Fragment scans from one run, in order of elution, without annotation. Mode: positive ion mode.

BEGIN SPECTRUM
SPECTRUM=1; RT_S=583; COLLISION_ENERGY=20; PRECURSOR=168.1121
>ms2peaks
74.0236  37.2
95.0605  100.0
97.0770  34.1
END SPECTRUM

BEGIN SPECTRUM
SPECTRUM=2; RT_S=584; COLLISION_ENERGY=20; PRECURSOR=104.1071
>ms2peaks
104.1074  100.0
END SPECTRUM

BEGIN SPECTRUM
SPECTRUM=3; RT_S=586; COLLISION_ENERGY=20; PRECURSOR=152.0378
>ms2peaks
88.0394  100.0
END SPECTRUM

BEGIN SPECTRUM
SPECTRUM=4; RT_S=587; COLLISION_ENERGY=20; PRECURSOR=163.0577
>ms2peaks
74.0238  29.0
85.0289  60.2
102.0920  50.1
103.0392  100.0
END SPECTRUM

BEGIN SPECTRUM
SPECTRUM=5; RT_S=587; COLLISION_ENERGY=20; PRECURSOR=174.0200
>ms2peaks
70.0653  77.1
118.0874  100.0
END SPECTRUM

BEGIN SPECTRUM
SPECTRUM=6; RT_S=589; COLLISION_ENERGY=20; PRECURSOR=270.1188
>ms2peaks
90.0552  100.0
91.0585  3.1
END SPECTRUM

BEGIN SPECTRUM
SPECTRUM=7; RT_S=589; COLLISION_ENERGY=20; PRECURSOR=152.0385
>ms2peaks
88.0398  100.0
END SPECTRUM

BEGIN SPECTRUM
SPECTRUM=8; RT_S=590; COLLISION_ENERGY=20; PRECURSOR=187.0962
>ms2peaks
84.0806  100.0
END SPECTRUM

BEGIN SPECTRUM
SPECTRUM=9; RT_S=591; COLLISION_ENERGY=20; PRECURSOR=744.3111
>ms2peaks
744.3227  100.0
END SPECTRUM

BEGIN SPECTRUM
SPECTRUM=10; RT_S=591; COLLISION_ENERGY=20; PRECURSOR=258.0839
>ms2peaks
90.0558  100.0
END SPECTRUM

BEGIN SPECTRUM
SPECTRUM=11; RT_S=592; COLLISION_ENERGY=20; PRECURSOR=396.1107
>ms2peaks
186.1070  34.2
229.0866  20.7
230.0949  100.0
END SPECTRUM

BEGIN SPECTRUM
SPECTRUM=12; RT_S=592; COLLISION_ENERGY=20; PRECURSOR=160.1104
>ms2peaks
85.0283  56.6
100.0755  27.7
102.0910  31.4
103.0395  100.0
END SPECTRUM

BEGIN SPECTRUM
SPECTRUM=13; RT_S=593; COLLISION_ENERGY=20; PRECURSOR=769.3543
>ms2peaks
768.8586  100.0
769.3580  70.5
END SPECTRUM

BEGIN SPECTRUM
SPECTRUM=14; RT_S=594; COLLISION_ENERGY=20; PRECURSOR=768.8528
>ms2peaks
768.8562  100.0
769.3478  58.0
END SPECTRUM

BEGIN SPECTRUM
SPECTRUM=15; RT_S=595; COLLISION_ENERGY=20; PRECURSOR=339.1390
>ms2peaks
102.0555  2.4
134.0817  2.4
169.0365  100.0
170.0396  8.3
177.0884  2.1
219.0988  2.5
END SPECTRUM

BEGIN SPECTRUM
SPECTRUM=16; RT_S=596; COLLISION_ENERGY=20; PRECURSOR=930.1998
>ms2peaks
90.0554  85.5
258.0847  56.3
426.1122  100.0
END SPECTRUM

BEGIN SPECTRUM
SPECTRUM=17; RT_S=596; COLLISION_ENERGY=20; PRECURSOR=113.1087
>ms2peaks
70.0648  67.0
113.1083  100.0
END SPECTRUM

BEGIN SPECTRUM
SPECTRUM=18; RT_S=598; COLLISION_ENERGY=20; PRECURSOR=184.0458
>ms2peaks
169.0356  100.0
END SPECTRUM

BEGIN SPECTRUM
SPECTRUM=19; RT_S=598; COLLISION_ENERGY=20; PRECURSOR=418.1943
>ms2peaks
418.1951  100.0
END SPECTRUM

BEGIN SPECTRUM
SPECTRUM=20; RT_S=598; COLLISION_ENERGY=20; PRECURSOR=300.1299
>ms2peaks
74.0601  26.5
102.0553  13.9
120.0664  100.0
121.0695  3.8
END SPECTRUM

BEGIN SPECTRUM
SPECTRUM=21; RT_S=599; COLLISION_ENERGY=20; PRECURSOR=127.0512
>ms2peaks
83.0603  100.0
END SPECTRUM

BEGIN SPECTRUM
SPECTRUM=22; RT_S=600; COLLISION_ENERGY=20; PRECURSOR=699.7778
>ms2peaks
184.0727  100.0
END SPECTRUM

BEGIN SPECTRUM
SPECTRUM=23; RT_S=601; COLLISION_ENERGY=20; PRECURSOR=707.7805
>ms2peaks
177.0872  56.1
699.2793  100.0
699.7817  44.6
END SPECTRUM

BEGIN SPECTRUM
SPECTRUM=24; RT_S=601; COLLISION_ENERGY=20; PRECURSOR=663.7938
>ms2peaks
655.2803  100.0
655.7870  78.5
END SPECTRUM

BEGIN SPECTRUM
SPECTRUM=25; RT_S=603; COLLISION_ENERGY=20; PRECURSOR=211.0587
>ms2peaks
211.0592  100.0
END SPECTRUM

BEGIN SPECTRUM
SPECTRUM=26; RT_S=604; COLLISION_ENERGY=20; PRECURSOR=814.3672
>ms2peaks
184.0732  100.0
814.3578  97.9
END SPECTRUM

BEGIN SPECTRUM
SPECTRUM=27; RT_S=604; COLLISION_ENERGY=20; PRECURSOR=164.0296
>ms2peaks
102.0914  41.5
103.0388  73.1
162.1138  100.0
END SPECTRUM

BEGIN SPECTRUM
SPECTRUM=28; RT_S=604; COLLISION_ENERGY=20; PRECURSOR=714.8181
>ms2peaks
120.0654  100.0
END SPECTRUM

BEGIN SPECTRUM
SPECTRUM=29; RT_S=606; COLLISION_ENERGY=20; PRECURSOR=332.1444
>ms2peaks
314.1297  44.2
332.1407  100.0
END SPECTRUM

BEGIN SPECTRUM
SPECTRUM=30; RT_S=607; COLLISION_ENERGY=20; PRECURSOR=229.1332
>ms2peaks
70.0656  100.0
END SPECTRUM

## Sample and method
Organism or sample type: Homo sapiens
Mass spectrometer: Bruker Impact II QqTOF
Preparation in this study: Serum extracted with methanol and methyl tert-butyl ether, polar phase reconstituted in acetonitrile/water; HILIC (SeQuant ZIC-pHILIC) LC-MS/MS on Bruker Impact II QqTOF, data-dependent acquisition, positive mode.
Material: serum
Clinical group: compensated NAFLD-related cirrhosis
Method: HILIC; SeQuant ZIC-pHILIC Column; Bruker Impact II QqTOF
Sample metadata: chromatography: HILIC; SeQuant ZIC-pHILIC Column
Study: Cirrhosis-related metabolomics study
Repository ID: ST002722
